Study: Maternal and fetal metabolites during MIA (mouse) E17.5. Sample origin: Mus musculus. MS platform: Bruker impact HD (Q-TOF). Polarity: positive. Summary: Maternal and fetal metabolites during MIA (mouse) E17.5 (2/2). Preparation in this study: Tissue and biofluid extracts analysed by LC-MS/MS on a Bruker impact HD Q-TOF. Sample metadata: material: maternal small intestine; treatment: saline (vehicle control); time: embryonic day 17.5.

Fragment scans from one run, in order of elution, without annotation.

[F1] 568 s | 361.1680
124.9954 168
136.1121 227
140.9843 168
142.9994 325
155.0143 137
159.0000 157
169.0209 317
184.9895 200
189.0062 474
190.9934 192
203.0274 145
211.0261 357
215.0207 149
227.0221 188
229.0360 153
263.0623 153
265.0452 184
319.2052 215
324.1189 141
337.2055 999
359.1642 345
361.1663 815

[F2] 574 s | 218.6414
95.0839 39
118.9924 41
125.1324 53
130.9994 334
135.1137 125
137.1165 53
148.9857 64
149.0127 445
149.1304 90
167.0211 273
168.0277 115
169.0321 35
183.1726 35
188.0770 35
198.1278 152
198.8879 57
207.1325 999
208.1399 45
216.1400 211
217.1108 37

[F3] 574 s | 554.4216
81.0697 15
112.0264 13
131.0007 20
135.1167 20
207.1300 18
223.0491 41
244.1512 111
321.2126 44
339.2231 217
339.2870 22
340.2241 40
357.2332 119
358.2387 22
376.1150 14
376.2742 999
376.7753 504
377.2760 89
377.7783 21
378.2690 13
395.2458 27
397.2874 14
554.4213 283

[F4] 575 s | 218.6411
81.0718 60
83.0858 40
97.1009 98
105.0453 24
106.0460 27
121.0336 32
131.0007 50
149.0123 254
149.1346 24
153.1310 36
165.1613 27
167.0232 250
183.1673 34
185.0326 26
189.1242 33
198.1295 118
201.1499 27
207.1328 999
208.1390 177
209.1343 28
216.1326 58
217.1058 111

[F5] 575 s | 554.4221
131.0050 51
149.0123 26
207.1299 29
223.0540 26
224.0508 34
244.1513 129
265.2588 33
321.2103 40
339.2186 163
340.2278 55
357.2386 62
358.2387 92
376.2029 39
376.2754 999
376.7374 33
376.7773 327
377.2779 86
378.2711 28
395.2417 38
536.9871 51
540.0219 26
554.4271 282

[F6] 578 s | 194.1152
81.0701 77
95.0892 117
125.1300 67
135.0409 74
138.1047 74
153.9381 47
162.0376 67
169.0153 94
183.0325 114
194.1170 999

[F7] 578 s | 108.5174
87.0019 144
91.0183 114
95.5093 114
96.0088 97
97.5142 124
98.5123 999
99.5115 124

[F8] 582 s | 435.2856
79.0515 23
81.0719 40
109.0998 23
112.9971 287
139.1490 26
169.0257 999
169.9928 23
170.0232 53
181.0512 27
182.9516 25
185.0220 35
204.9504 24
249.2430 30
266.0631 39
308.1029 29
312.1422 26
339.2066 25
343.2190 34
343.2980 31
384.0851 28
406.2422 40
435.2867 128

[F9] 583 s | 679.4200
115.0843 12
117.0891 19
150.9486 14
181.1557 12
184.0730 379
185.0784 23
186.0792 14
313.1646 20
325.1681 13
409.7550 15
411.2509 11
431.0482 22
520.3897 16
543.4427 13
546.4077 14
628.1319 14
635.3351 11
662.4067 12
666.6324 14
676.9412 14
677.4115 30
679.4188 999

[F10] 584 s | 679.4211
125.0007 43
137.0928 37
147.1096 29
150.9512 30
184.0742 715
196.1705 31
219.1611 32
258.0479 48
267.1111 29
313.2705 46
362.7671 36
377.2341 27
384.8434 33
393.3251 42
408.9912 33
470.7333 31
509.2346 56
612.1312 29
634.2923 30
641.8583 33
677.3950 65
679.4182 999

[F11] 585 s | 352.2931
85.1020 87
86.0933 52
121.0682 58
125.0016 76
131.0902 74
151.0944 42
184.0732 999
185.0779 71
224.1612 50
239.2337 46
256.2069 48
264.2681 793
265.2660 137
266.2616 42
294.2271 43
325.1998 61
331.2527 50
331.3031 147
332.8866 49
343.2153 43
343.2865 451
343.7868 277

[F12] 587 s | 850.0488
121.0288 40
175.1476 49
184.0688 53
188.9583 43
245.9393 56
249.0048 42
269.0020 49
283.2742 45
385.2840 78
386.2685 73
460.9772 43
489.0746 42
543.9484 49
563.9751 57
617.9807 65
655.9860 43
663.4229 47
675.9809 197
774.3941 55
808.0008 999
809.0085 142
850.0413 250

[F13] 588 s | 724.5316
99.0753 138
149.1306 130
184.0750 583
242.9539 177
266.2848 195
274.0912 170
279.2647 156
280.2662 138
293.1059 130
361.2741 840
362.2771 185
363.2308 185
364.2668 333
390.9966 123
427.2813 130
542.4851 420
543.4957 127
666.4954 308
667.4957 228
721.5791 275
722.5953 177
724.5237 999

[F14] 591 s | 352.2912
86.0968 43
93.0381 56
125.0016 43
153.1236 48
184.0427 71
184.0728 999
185.0790 182
186.8885 49
200.2069 48
257.2536 71
264.2392 80
264.2714 521
265.2699 97
313.2925 41
322.2673 49
330.0435 43
331.3058 80
343.2985 124
343.7542 104
343.7941 99
344.2753 88
350.2707 92

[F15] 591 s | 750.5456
162.9429 112
173.1348 115
184.0746 342
203.1801 168
235.0131 95
248.1943 92
361.2692 207
387.2975 256
390.2695 151
391.2887 105
405.2983 112
406.2969 105
445.1547 115
510.2916 122
609.5270 621
610.5293 276
611.5228 108
711.8049 118
725.0759 102
747.5009 191
747.6293 141
750.5522 999

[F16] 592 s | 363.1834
95.0878 109
140.9843 147
149.0265 133
157.0121 99
167.0089 116
168.9987 140
171.0266 99
174.9896 211
181.0320 133
189.0047 140
193.0266 112
203.0202 211
204.9802 109
213.0370 201
215.0318 181
217.0272 126
229.0294 119
231.0380 133
265.0699 245
358.1722 102
361.1824 372
363.1816 999

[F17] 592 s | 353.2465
83.0851 60
113.0277 58
184.0379 64
184.0736 999
185.0768 82
185.1013 72
199.1186 62
222.2126 58
239.2407 116
256.2695 66
261.2320 64
264.2700 521
265.2773 90
274.8731 58
313.2978 70
314.2973 60
324.8193 56
331.3099 80
334.1115 84
339.2922 62
343.2878 146
343.7813 98

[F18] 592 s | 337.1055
119.0868 125
137.1311 130
149.0304 130
151.0923 116
153.0851 153
165.0775 135
166.1702 98
167.0139 130
189.0454 125
191.1899 163
214.8376 149
221.1105 98
241.0759 116
253.1435 153
296.2152 121
310.1957 167
319.2835 218
326.9144 186
329.2645 195
331.2161 158
335.2448 200
337.1073 999

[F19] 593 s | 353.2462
81.0628 53
86.0974 61
109.1029 57
111.0636 51
113.0536 58
117.0748 110
124.9982 123
133.0899 55
161.1021 61
184.0746 999
256.2542 45
263.1667 41
264.2720 451
266.2769 55
280.2164 41
285.0982 37
316.2230 44
331.3039 121
343.2861 206
343.7852 89
351.2299 37
353.2477 315

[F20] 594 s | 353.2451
81.0679 46
86.0956 40
93.0719 65
123.1169 91
124.9995 170
184.0732 999
185.0812 115
238.8974 46
259.1074 51
264.2685 800
265.2692 161
309.9161 56
319.0237 41
320.2226 41
324.8791 46
330.7974 45
331.2941 134
337.1983 45
343.2875 242
351.2310 51
351.2789 64
353.2466 124

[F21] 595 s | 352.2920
75.0216 32
86.0986 69
111.1155 33
117.0733 36
118.0282 34
124.9991 53
184.0742 999
185.0735 95
225.1018 57
236.2414 36
256.2698 36
257.2702 37
264.2708 773
265.2710 85
310.0642 37
313.3033 44
315.2582 47
328.8893 46
331.1862 38
331.3024 183
343.2883 338
343.7936 52

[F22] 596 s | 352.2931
82.0532 42
95.0388 63
125.0038 135
137.1305 52
146.9004 41
184.0734 999
192.9325 44
224.1774 63
249.1595 66
264.2393 42
264.2704 446
265.2711 122
266.2868 42
280.2670 63
301.2460 55
309.0490 50
322.2602 41
331.2982 103
343.2874 168
343.7811 103
349.1765 41
350.2115 55

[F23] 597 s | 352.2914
85.0999 76
86.0956 136
104.9933 73
117.0766 76
125.0002 165
183.1068 93
184.0721 999
201.0086 129
264.2409 89
264.2666 351
264.2975 96
265.2762 169
286.1186 99
311.1710 79
315.1635 76
322.2548 189
323.2279 119
331.2112 205
331.3025 268
343.2761 103
343.7906 142
344.2902 109

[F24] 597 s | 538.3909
203.1319 77
258.9196 95
264.9519 80
343.9877 112
366.3658 150
366.7523 80
369.2207 97
380.7365 80
397.3692 583
398.3758 329
411.2459 80
472.1363 117
473.1341 90
490.1537 177
492.1356 75
496.1584 97
497.1487 77
498.4822 77
520.3789 159
535.2701 112
535.3694 112
538.3889 999

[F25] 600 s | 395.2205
116.9731 159
173.0123 161
174.9891 388
176.9855 164
177.0056 194
187.0270 119
189.0061 482
195.0694 155
331.1800 316
332.1919 123
349.1890 592
350.1919 219
351.1844 166
353.2914 164
354.2022 143
367.2020 999
368.2012 147
369.1989 344
372.2019 709
373.2102 198
374.2017 239
393.2972 921

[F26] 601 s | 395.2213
140.9838 72
145.0204 52
158.9965 50
173.0106 56
174.9900 169
177.0061 69
189.0047 96
191.0189 91
313.1665 48
331.1734 128
347.1894 50
349.1883 218
350.1932 45
353.2857 87
367.2003 412
368.1997 55
369.1939 99
372.2047 276
373.2064 90
374.2041 118
393.2999 999
395.2239 61

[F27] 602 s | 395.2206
140.0026 40
145.0172 40
173.0127 77
174.9922 120
177.0037 71
185.0137 55
189.0071 80
191.0208 80
203.0182 78
313.1763 42
331.1745 56
349.1881 161
351.1864 48
353.2836 61
367.1982 289
368.2042 69
369.1945 59
370.2014 40
372.2059 214
374.2011 79
393.2983 999
395.2187 41

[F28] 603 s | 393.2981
140.0005 26
140.9845 26
143.0015 34
167.0372 27
174.9958 49
177.0049 48
181.0512 31
185.0148 22
189.0050 95
191.0231 44
203.0209 39
331.1773 48
347.1900 26
349.1864 89
353.2873 42
354.1949 51
367.1296 26
367.1959 143
368.1999 28
372.2025 119
390.2102 24
393.2987 999

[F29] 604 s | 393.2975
131.0036 43
142.9984 76
158.9743 41
171.9927 40
174.9916 133
189.0031 65
191.0240 55
211.0850 44
313.1720 44
329.1769 43
331.1953 52
347.1905 47
349.1870 225
351.1887 50
353.2888 49
354.1909 46
367.1964 270
368.2051 62
372.1786 65
372.2069 145
390.2185 60
393.2984 999

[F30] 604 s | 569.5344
130.0731 29
134.0893 25
135.1175 37
196.0659 28
278.9123 27
285.2394 37
303.0276 25
306.9030 26
313.2892 38
317.2527 40
339.2679 51
341.1999 26
354.3331 26
413.8518 32
422.3464 29
423.3783 36
435.3780 32
540.0040 26
554.4695 39
566.4080 26
567.4490 26
569.5325 999

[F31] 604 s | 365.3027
95.0888 66
97.0649 64
115.0774 110
137.0988 81
141.0006 75
150.0211 75
192.1160 110
206.1244 78
209.9815 75
235.1394 64
248.1341 87
252.0612 61
263.2365 64
311.2352 69
312.2356 81
321.2444 95
324.3322 66
363.1824 159
363.2188 95
363.2910 115
363.7333 75
365.3053 999

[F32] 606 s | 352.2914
75.0254 81
81.0684 122
95.0849 81
97.1034 96
125.0009 92
131.0907 288
159.1195 96
162.9699 74
184.0748 999
215.9056 129
258.2499 103
264.2729 446
265.2695 361
306.1466 81
319.2368 125
328.2633 96
329.1724 81
331.2972 247
343.2926 328
343.7581 107
343.7884 155
344.2818 77

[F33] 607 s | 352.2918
81.0688 61
85.1007 54
95.0800 68
113.0807 58
123.1197 54
152.1499 65
158.9061 58
184.0751 999
185.0826 191
225.0665 58
239.2378 131
256.2578 61
264.2720 836
265.2748 121
325.1413 68
328.9738 56
331.2159 103
331.3014 254
337.3920 68
343.2866 453
343.7965 161
344.2919 58

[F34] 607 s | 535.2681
120.0891 65
266.1333 63
282.2763 94
282.9506 74
337.2776 67
342.2371 85
342.9951 83
353.0426 58
356.2990 258
364.3716 65
371.1058 67
380.2735 177
398.3047 94
419.2135 79
433.2248 126
434.2027 72
434.2477 85
435.2498 61
435.2756 72
500.6943 63
520.2463 92
535.2736 999

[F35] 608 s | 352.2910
78.0077 85
109.1055 103
112.0169 110
117.0706 153
125.0021 157
127.0611 81
151.1543 103
166.0629 88
184.0721 999
185.0811 144
215.0150 94
233.2095 119
264.2701 886
265.2737 157
269.3070 106
283.1907 91
313.2857 88
316.1252 119
331.3108 100
343.2851 235
343.7905 188
344.2936 138

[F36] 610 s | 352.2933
86.0977 104
121.0721 117
124.9965 100
179.1810 100
184.0477 117
184.0754 999
185.0711 165
186.0817 143
239.2391 126
258.2726 96
264.2668 760
265.2772 130
312.6873 104
326.3360 130
328.6776 109
331.2639 135
331.3048 235
332.3011 161
343.2425 156
343.2875 278
343.7928 204
344.2856 135

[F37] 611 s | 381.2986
157.0136 18
174.9901 64
181.0527 21
185.0144 21
189.0062 77
199.0034 24
199.0242 41
203.0210 31
243.0679 17
336.1666 19
337.1567 21
338.3441 32
339.1797 111
340.1849 21
341.1778 24
357.1417 19
357.1945 254
358.1988 65
359.1915 73
361.1923 17
379.2867 48
381.2978 999

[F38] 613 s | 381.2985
131.0003 43
140.9837 51
167.0014 41
167.0362 53
174.9917 105
185.0108 68
189.0048 233
199.0010 58
199.0279 64
203.0209 165
223.0988 39
241.0730 49
337.1676 52
338.3405 65
339.1855 258
340.1920 76
341.1792 81
357.1942 559
358.1958 107
359.1900 180
379.2821 108
381.2989 999

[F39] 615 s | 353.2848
95.0857 142
113.0735 197
123.0793 134
124.8513 111
125.0196 103
131.0893 75
173.9538 126
184.0746 624
210.9676 91
259.1725 75
264.2667 75
265.2778 201
276.9250 103
308.7985 75
317.2339 134
331.2966 162
343.2873 99
350.3088 111
351.1846 75
351.2212 115
351.2538 205
353.2868 999

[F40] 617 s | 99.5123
86.9986 193
88.0013 604
89.0005 266
96.0101 306
97.0106 999

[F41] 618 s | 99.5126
92.9450 214
93.0023 206
97.0088 999
98.0050 412

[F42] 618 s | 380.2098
85.0997 240
142.9989 213
146.9889 233
184.9867 260
199.0323 173
214.0457 300
227.0671 233
231.0472 206
234.9672 173
296.1351 320
303.3073 166
322.3400 173
337.1615 220
339.2250 233
341.1757 260
355.1888 373
357.1953 999
360.2489 273
361.2823 200
362.6902 246
378.2885 500
378.3712 306

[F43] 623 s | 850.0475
154.9986 53
184.0684 98
197.9814 51
304.9238 75
314.9872 48
319.9338 56
385.2697 62
386.2731 103
402.1645 48
451.9523 51
465.4846 53
583.9598 54
592.3748 50
675.9521 62
745.6793 54
748.5785 72
807.9072 54
808.0058 999
809.0018 132
831.5009 51
832.3940 51
850.0443 360

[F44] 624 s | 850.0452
105.0717 42
168.0627 41
189.1355 40
389.0078 42
431.9455 37
455.3239 38
477.2036 41
543.9775 47
563.9661 74
583.9662 46
628.7103 46
655.9828 45
667.9763 43
675.9207 72
675.9710 45
723.7023 41
732.5084 37
807.9348 135
807.9993 999
809.0073 215
828.4544 56
850.0472 539

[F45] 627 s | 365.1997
114.1318 132
129.0491 129
153.0194 155
167.0071 98
179.0006 114
179.0334 110
181.0149 197
185.0119 197
189.0140 129
203.0228 197
213.0450 231
217.0161 98
240.0680 95
262.2161 95
262.2531 235
269.0705 114
277.0670 106
340.8640 129
344.8857 98
353.8887 95
363.1784 121
365.1972 999

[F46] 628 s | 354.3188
90.9762 126
95.0147 225
97.0919 194
117.0767 166
124.0903 126
131.0892 194
149.0167 130
184.0736 999
221.2291 126
257.2658 117
263.3054 158
264.2679 995
265.2724 211
266.2386 194
275.2671 117
313.3040 135
331.3033 643
331.8372 135
332.3055 158
343.7902 203
352.1412 130
354.3238 950

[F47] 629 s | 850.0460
175.9959 42
184.0730 59
224.9918 55
234.9658 59
245.9355 66
264.2785 46
266.9308 88
317.9360 50
328.9707 53
334.9364 38
339.9462 40
359.9458 38
385.2513 53
540.4090 42
563.9728 67
655.9720 40
672.3065 36
675.9767 66
807.9985 999
808.9992 161
828.5714 38
850.0491 307

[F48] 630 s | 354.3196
77.0037 202
92.9459 92
135.0832 99
136.0890 79
175.0079 113
184.0745 999
198.8719 79
239.2415 257
245.2124 103
256.2603 157
264.2712 387
294.7340 99
316.2375 106
330.8351 86
331.3050 496
332.3092 150
333.3084 171
343.2943 147
348.8250 96
349.3077 127
350.2316 86
354.3152 421

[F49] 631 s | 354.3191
96.0896 116
101.0435 108
117.0726 120
124.9989 95
135.1222 95
149.1021 112
184.0731 999
189.1581 112
195.8804 91
218.9408 124
244.8680 116
250.1668 95
256.2544 100
264.2658 543
265.2771 137
313.2920 236
331.2708 182
331.3036 526
332.3097 191
343.2864 191
344.2758 95
354.3234 390

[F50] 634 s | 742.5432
81.0689 91
109.1002 64
131.0838 89
133.9708 52
173.1340 107
184.0730 314
186.0765 76
229.1948 64
264.2479 64
264.2773 147
339.2983 66
407.1656 112
427.0575 64
601.4583 225
601.5182 999
602.5249 287
603.5156 64
720.6077 64
734.8678 74
735.7640 60
739.5122 114
742.5414 745

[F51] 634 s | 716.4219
84.0435 80
126.0569 118
138.0529 82
144.0659 351
168.0641 92
179.9595 76
184.0769 325
186.0762 490
204.0865 999
205.0956 212
252.2717 111
264.2710 613
265.2753 189
283.2938 73
366.1335 71
407.1674 158
490.5025 83
502.4917 139
520.5173 311
521.5093 162
575.5101 196
576.5260 75

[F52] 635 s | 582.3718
87.0438 167
88.0431 50
99.0759 73
174.9532 63
184.0741 130
198.1309 63
208.1063 60
229.1369 87
254.8302 48
258.1710 71
295.1859 99
354.2402 61
397.1136 67
397.3694 141
398.3661 48
421.9610 48
477.3335 82
573.6556 69
580.3389 63
580.3877 212
580.4298 63
582.3692 999

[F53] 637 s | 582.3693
87.0434 84
88.0377 45
101.0918 51
133.0846 38
183.0699 47
200.1280 65
209.0975 47
229.1431 62
359.1913 53
380.7784 38
397.3688 105
397.7260 41
410.3652 94
429.2892 54
484.5194 45
496.3488 41
549.5041 45
564.3548 55
566.1979 38
579.8727 58
580.3971 55
582.3677 999

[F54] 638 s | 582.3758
87.0440 999
104.1049 250
106.0506 259
173.1221 410
176.9863 214
198.9116 286
212.9434 214
229.1378 294
258.1112 330
313.0750 214
348.9822 250
372.7801 294
396.0047 214
397.2994 232
397.3708 509
399.3827 268
417.5109 223
533.1320 250
556.9801 205
557.8875 312
579.3199 205
579.8718 330

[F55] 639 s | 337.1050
97.0971 76
111.1195 80
180.1798 76
212.8797 62
219.1436 48
221.1099 83
254.8843 83
269.3070 76
274.1938 66
279.2736 59
287.1302 69
294.8069 90
296.7512 66
297.2908 93
304.0992 111
307.0293 86
308.8304 90
310.8506 93
313.9940 55
316.7297 66
319.2909 80
337.1040 999

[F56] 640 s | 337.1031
81.0711 161
97.0978 107
132.0521 112
152.0958 127
153.1624 214
156.9932 107
169.1270 175
170.1462 166
240.2366 88
250.9385 122
251.9164 117
257.1507 156
261.9901 97
263.1602 127
297.1306 141
310.8463 97
316.2341 146
329.8228 93
335.1508 141
335.2278 132
335.2606 117
337.1039 999

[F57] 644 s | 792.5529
86.0972 51
117.0686 84
143.0716 47
184.0740 399
202.1592 43
247.2476 58
264.2639 57
267.2656 97
292.2994 60
341.3049 91
354.2795 46
385.2870 51
422.9157 44
605.5495 127
651.5337 999
652.0213 44
652.4506 58
652.5365 641
653.5461 68
777.5175 48
789.5274 56
792.5591 610

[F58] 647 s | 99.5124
88.0036 290
91.5066 273
97.0103 726
97.5083 227
99.5138 999

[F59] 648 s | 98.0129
74.9305 545
88.0059 522
98.0155 999

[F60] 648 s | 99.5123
79.0009 420
81.0708 261
87.0073 840
88.0039 284
88.0233 216
97.0074 999
98.0110 318

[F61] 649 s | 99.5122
83.9977 153
88.0029 143
96.0107 185
97.0102 999
98.0116 396

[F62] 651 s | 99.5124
88.0010 172
97.0092 734
97.5097 271
98.0067 161
99.5137 999

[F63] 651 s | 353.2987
75.0257 111
76.9957 57
77.0064 54
85.1022 99
95.0838 73
121.0619 54
124.9992 135
131.0882 54
132.0908 57
135.0897 54
184.0427 87
184.0745 999
185.0745 101
234.1852 63
239.2330 137
264.2702 280
331.2359 75
331.2776 73
331.3085 196
332.3198 61
343.2582 57
353.2952 139
